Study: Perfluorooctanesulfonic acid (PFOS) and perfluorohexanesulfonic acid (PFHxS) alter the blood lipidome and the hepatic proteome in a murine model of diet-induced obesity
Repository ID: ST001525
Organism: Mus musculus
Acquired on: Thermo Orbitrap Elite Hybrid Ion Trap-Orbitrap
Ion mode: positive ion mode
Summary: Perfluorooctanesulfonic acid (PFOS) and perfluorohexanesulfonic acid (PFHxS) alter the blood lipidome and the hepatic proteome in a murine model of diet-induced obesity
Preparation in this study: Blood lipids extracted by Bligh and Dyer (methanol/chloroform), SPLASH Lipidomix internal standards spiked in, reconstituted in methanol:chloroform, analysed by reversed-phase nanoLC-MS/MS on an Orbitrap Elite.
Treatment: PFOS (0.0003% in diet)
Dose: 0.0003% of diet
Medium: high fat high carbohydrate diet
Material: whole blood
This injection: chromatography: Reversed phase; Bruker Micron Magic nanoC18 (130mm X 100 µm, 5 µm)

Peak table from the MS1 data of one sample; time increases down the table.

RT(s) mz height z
1846 556.173 8.9e2 -
1846 653.143 8.7e2 -
1848 459.172 1.1e3 -
1848 469.106 7.1e2 -
1849 774.448 7.0e2 -
1851 432.885 6.8e3 -
1851 428.891 4.0e3 -
1851 434.882 2.8e3 -
1851 452.870 2.7e3 -
1851 454.867 2.2e3 -
1851 450.873 1.4e3 -
1851 751.438 1.1e3 -
1851 456.864 8.1e2 -
1852 431.891 8.3e2 -
1854 580.124 1.1e3 -
1854 356.279 7.0e2 -
1856 934.946 6.9e2 -
1858 373.219 2.7e3 1
1861 597.153 8.4e2 -
1866 441.072 9.2e3 1
1866 481.064 5.8e3 1
1866 628.195 1.9e3 -
1866 419.030 6.9e2 -
1867 633.150 5.4e3 1
1867 459.082 4.0e3 1
1867 776.232 3.0e3 -
1867 476.109 1.7e3 1
1867 702.214 1.3e3 -
1883 655.122 7.2e2 -
1884 761.220 7.5e2 -
1886 430.888 9.3e3 1
1886 428.891 5.4e3 1
1886 434.882 3.3e3 -
1886 452.870 2.9e3 -
1886 454.867 2.8e3 -
1886 456.864 9.8e2 -
1887 450.873 1.5e3 -
1889 356.073 2.9e3 -
1889 432.072 1.4e3 1
1890 454.053 2.7e3 1
1892 684.203 1.1e4 -
1892 449.097 9.9e2 -
1892 690.159 8.6e2 1
1892 442.301 7.2e2 -
1892 688.197 7.0e2 -
1894 414.061 9.4e3 1
1894 633.150 2.0e3 -
1894 376.202 1.1e3 -
1894 635.129 9.6e2 -
1895 584.356 7.8e2 -
1897 617.137 1.0e3 -
1903 387.098 1.4e3 -
1905 601.189 2.4e3 1
1905 471.306 1.1e3 -
1907 471.184 1.4e3 -
1910 625.237 7.5e2 -
1911 493.030 7.9e2 -
1921 815.214 4.1e3 1
1921 850.251 3.4e3 1
1921 557.172 7.8e2 -
1923 389.251 1.6e3 -
1923 584.356 9.0e2 -
1923 654.125 8.8e2 -
1923 832.240 8.7e2 -
1923 391.209 6.9e2 -
1926 616.140 1.5e3 -
1926 504.119 1.2e3 -
1929 855.206 9.9e2 -
1929 505.123 8.2e2 -
1930 369.122 9.7e2 -
1930 356.279 7.0e2 -
1933 360.032 8.3e2 -
1933 719.383 8.0e2 -
1934 432.885 8.5e3 1
1934 428.891 5.4e3 -
1934 452.870 3.2e3 -
1934 454.867 2.1e3 -
1934 450.873 1.8e3 -
1934 456.864 1.0e3 -
1939 815.214 4.2e3 1
1939 850.251 3.4e3 -
1939 714.427 8.1e2 -
1940 436.879 9.2e2 -
1943 430.888 9.4e3 1
1943 434.882 3.5e3 -
1943 613.361 9.5e2 -
1950 356.073 3.0e3 -
1950 698.255 8.3e2 -
1953 537.129 7.7e2 -
1955 850.251 2.6e3 -
1955 540.159 1.3e3 -
1955 758.454 1.1e3 -
1955 688.415 9.5e2 -
1956 657.387 1.1e3 -
1958 641.871 7.0e2 -
1959 432.090 1.4e3 -
1961 687.914 1.0e3 -
1961 643.888 8.9e2 -
1963 665.901 9.6e2 -
1963 685.897 7.6e2 -
1971 631.353 1.0e3 -
1971 692.406 9.2e2 -
1971 679.401 9.2e2 -
1971 648.380 7.5e2 -
1973 566.309 9.4e2 -
1973 719.466 8.9e2 -
1976 441.209 1.3e3 -
1976 727.447 1.1e3 -
1976 709.927 9.4e2 -
1976 675.379 9.3e2 -
1976 608.319 8.3e2 -
1976 731.940 8.1e2 -
1978 500.379 1.9e3 -
1978 432.090 1.4e3 -
1978 689.441 1.3e3 -
1978 626.330 1.2e3 -
1978 701.414 1.2e3 2
1978 522.117 8.2e2 -
1980 542.324 2.4e3 -
1980 759.222 2.1e3 -
1980 687.200 1.9e3 -
1980 483.353 1.3e3 -
1980 691.417 1.3e3 -
1980 419.316 8.7e2 -
1980 417.246 8.4e2 -
1980 608.356 8.1e2 -
1980 373.256 8.0e2 -
1980 766.472 7.5e2 -
1980 483.257 7.3e2 -
1982 440.088 6.8e3 1
1982 505.335 5.9e3 1
1982 462.070 2.6e3 1
1982 702.941 1.2e3 2
1982 385.183 1.1e3 -
1984 713.430 1.0e3 -
1984 375.095 9.1e2 -
1984 656.406 7.5e2 -
1984 704.211 6.9e2 -
1987 430.888 9.4e3 1
1987 428.891 5.6e3 -
1987 434.882 3.3e3 -
1987 454.867 2.9e3 -
1987 452.870 2.8e3 -
1987 450.873 2.2e3 -
1987 544.118 8.8e2 -
1987 667.428 8.6e2 -
1987 392.288 8.1e2 -
1987 696.421 7.3e2 -
1987 741.388 7.1e2 -
1987 374.080 6.9e2 -
1987 744.458 6.9e2 -
1989 539.161 3.7e3 -
1989 399.199 2.1e3 -
1989 427.230 1.2e3 -
1989 733.468 1.1e3 -
1989 622.900 9.8e2 -
1989 604.288 8.7e2 -
1989 483.133 8.1e2 -
1991 710.952 1.7e3 -
1991 680.425 1.4e3 2
1991 510.319 8.4e2 -
1994 592.324 2.6e3 -
1994 724.452 1.3e3 -
1994 721.943 1.2e3 -
1994 644.913 1.2e3 2
1994 499.252 7.0e2 -
1997 541.121 9.9e3 1
1997 688.938 1.5e3 -
1997 658.412 1.4e3 -
1997 614.387 1.2e3 -
1997 442.075 1.0e3 -
1997 401.000 9.6e2 -
2000 594.340 2.1e3 1
2000 614.308 1.3e3 -
2000 746.465 1.2e3 -
2000 612.291 7.5e2 -
2000 427.068 7.4e2 -
2002 647.391 8.1e2 -
2002 443.047 7.2e2 -
2004 521.333 1.1e3 -
2004 711.454 1.1e3 -
2004 454.054 7.4e2 -
2006 401.215 1.1e3 -
2006 630.382 8.6e2 -
2006 660.908 7.9e2 -
2009 385.092 1.6e3 -
2009 398.066 1.3e3 -
2009 700.432 1.0e3 -
2009 675.439 9.8e2 -
2009 698.468 8.5e2 -
2011 383.204 2.7e3 -
2011 414.080 2.3e3 -
2011 502.087 1.4e3 -
2011 732.965 1.3e3 -
2011 407.168 8.9e2 -
2011 678.419 8.5e2 -
2011 481.262 8.3e2 -
2015 414.269 1.2e4 1
2015 850.250 8.9e3 1
2015 431.261 7.3e3 1
